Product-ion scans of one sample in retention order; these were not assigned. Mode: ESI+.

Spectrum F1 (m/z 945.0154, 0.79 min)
261.1041 100
433.8183 87
486.1013 79
513.0698 79
536.9117 78
589.0402 81
672.9180 71
731.0248 81
739.9124 73
936.5266 83

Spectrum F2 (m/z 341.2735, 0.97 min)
139.1189 13
142.9588 14
157.0918 13
163.0782 22
172.1047 14
181.0854 13
183.0984 100
209.0763 14
243.1250 15
339.1474 13

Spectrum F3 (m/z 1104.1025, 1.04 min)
53.0061 13
132.0524 14
146.0136 15
160.1146 15
179.0661 12
181.0855 19
183.1000 100
184.1014 22
185.1035 15
477.1332 13

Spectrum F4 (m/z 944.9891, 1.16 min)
209.0735 20
235.0508 21
338.0790 23
520.4609 24
626.5801 19
710.5297 19
721.9880 22
762.4048 19
891.6186 20
944.9964 100

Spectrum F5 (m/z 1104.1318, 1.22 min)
66.0060 10
142.9090 12
181.0845 17
183.0994 100
184.1028 31
185.1199 11
514.3953 12
565.4114 12
650.5747 11
723.0201 10

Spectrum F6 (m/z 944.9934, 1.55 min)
369.1384 30
406.0504 20
501.1490 27
520.8962 19
535.0837 19
606.1413 22
608.9499 24
619.2047 19
714.0586 20
945.0001 100

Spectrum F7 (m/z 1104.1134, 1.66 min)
82.0952 8
93.0087 8
181.0827 16
183.0995 100
184.1027 20
185.1008 8
224.0991 9
267.1118 8
663.8490 8
1074.9348 7

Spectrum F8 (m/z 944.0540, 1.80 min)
158.9641 100
175.0310 83
183.1068 94
195.0992 77
551.9494 74
560.0708 98
608.9941 79
658.1637 81
766.9356 96
940.9752 100

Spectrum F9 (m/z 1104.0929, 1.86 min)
150.8762 8
181.0840 12
183.1000 100
184.1036 16
191.0514 12
203.0420 8
238.8896 8
369.1239 9
411.1355 8
720.2365 8

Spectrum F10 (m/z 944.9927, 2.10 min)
183.1013 31
237.0733 24
351.1681 25
526.0783 26
575.2172 23
617.1279 24
662.4609 32
820.0029 26
822.7271 25
944.9919 100

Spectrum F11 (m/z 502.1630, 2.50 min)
128.0611 57
135.0514 44
147.0486 46
182.0562 54
270.1330 46
285.0039 44
299.1469 68
305.1065 54
473.0067 51
502.1624 100

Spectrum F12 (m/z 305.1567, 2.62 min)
91.0513 21
94.0416 36
122.0364 52
123.0389 21
137.0600 100
138.0636 16
141.0726 18
152.0618 23
153.0669 17
181.0640 23

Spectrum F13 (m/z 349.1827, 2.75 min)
110.0373 28
111.0430 11
125.0594 65
139.0382 45
153.0543 62
154.0607 49
170.0568 14
185.0816 100
186.0823 11
349.1828 51

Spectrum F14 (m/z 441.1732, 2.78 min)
145.1544 17
146.9737 15
181.0833 18
193.0296 15
219.0578 17
241.1406 35
251.1218 19
263.1675 18
279.1147 20
441.1722 100

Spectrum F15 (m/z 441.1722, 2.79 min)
94.9808 13
95.0584 13
159.1170 18
178.0986 13
195.0407 13
204.0688 31
229.0678 13
237.9742 13
280.1500 14
441.1712 100

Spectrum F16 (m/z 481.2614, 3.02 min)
137.0599 8
145.0660 6
210.0638 5
237.0965 8
267.1576 16
268.1551 5
271.0988 5
283.1508 6
297.1087 11
481.2622 100

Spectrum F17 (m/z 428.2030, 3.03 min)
98.9803 11
104.1042 9
124.9985 22
167.0706 9
184.0727 100
185.0795 10
221.1128 9
245.1289 10
410.2064 8
425.2122 9

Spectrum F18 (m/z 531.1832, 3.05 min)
184.0795 17
190.8369 16
223.1445 18
250.1000 19
267.1569 17
283.1525 22
301.1252 18
307.0758 20
307.1184 22
531.1846 100

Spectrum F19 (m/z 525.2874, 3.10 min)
151.0372 10
175.0701 11
189.0897 7
201.0907 8
219.1034 27
234.0793 8
267.1566 10
281.1333 14
323.1453 8
525.2864 100

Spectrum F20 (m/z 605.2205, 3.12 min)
189.0509 13
265.1360 7
267.1557 6
305.1312 7
309.1620 8
351.1864 7
365.1545 6
443.1671 6
445.1815 9
605.2150 100

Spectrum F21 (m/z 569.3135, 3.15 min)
137.0635 6
151.0348 5
151.0715 5
181.0503 6
249.1083 5
267.1567 6
323.1422 11
325.1593 6
325.1981 9
569.3127 100

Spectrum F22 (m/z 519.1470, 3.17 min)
181.0506 34
189.0878 32
219.0974 28
239.1260 29
248.0861 28
263.1240 28
265.1428 34
277.1426 38
307.1505 28
519.1442 100

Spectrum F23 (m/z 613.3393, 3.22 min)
167.0679 13
181.0498 21
205.0493 10
207.0607 9
267.1588 19
353.1970 10
354.2012 10
367.1354 9
369.2278 21
613.3370 100

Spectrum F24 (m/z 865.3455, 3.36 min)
185.0436 7
283.1523 4
285.1305 43
286.1343 7
291.1252 5
440.1428 6
441.1514 10
603.2038 100
604.2075 28
605.2083 8

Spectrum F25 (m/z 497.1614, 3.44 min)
107.0503 30
151.0375 44
181.0479 51
265.1377 33
283.1554 36
307.1501 100
308.1586 61
494.7766 33
495.2507 44
497.1636 78

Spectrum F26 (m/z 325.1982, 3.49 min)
107.0464 12
161.0947 19
181.0493 20
221.1497 11
241.0518 13
263.1353 12
279.1690 13
323.1414 15
323.1823 32
325.1987 100

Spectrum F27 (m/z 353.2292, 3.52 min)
98.9748 15
167.0669 16
219.0756 16
293.1774 15
335.2248 21
336.1106 15
351.1749 100
351.2054 55
351.2102 26
353.2275 51

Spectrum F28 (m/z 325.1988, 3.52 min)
94.0413 17
107.0473 18
109.1126 20
110.9776 21
135.0751 19
137.0592 40
181.0512 21
201.0123 22
323.1869 30
325.1976 100

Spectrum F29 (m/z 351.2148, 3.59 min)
149.0982 11
167.1153 14
198.1217 10
237.1131 12
308.0976 10
333.2027 25
334.2014 11
335.2192 14
349.1588 18
351.2145 100

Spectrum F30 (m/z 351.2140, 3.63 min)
132.0547 7
182.0669 5
186.0353 5
251.1290 6
293.1745 7
304.1486 5
333.2041 10
349.1587 8
349.1975 11
351.2132 100

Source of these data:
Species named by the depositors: Homo sapiens
Acquired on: maXis
Study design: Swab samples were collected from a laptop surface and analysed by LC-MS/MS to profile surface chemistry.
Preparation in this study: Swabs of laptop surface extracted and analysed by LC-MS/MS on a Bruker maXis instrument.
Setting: laptop surface
Material: laptop surface swab
Title: laptop v3
MassIVE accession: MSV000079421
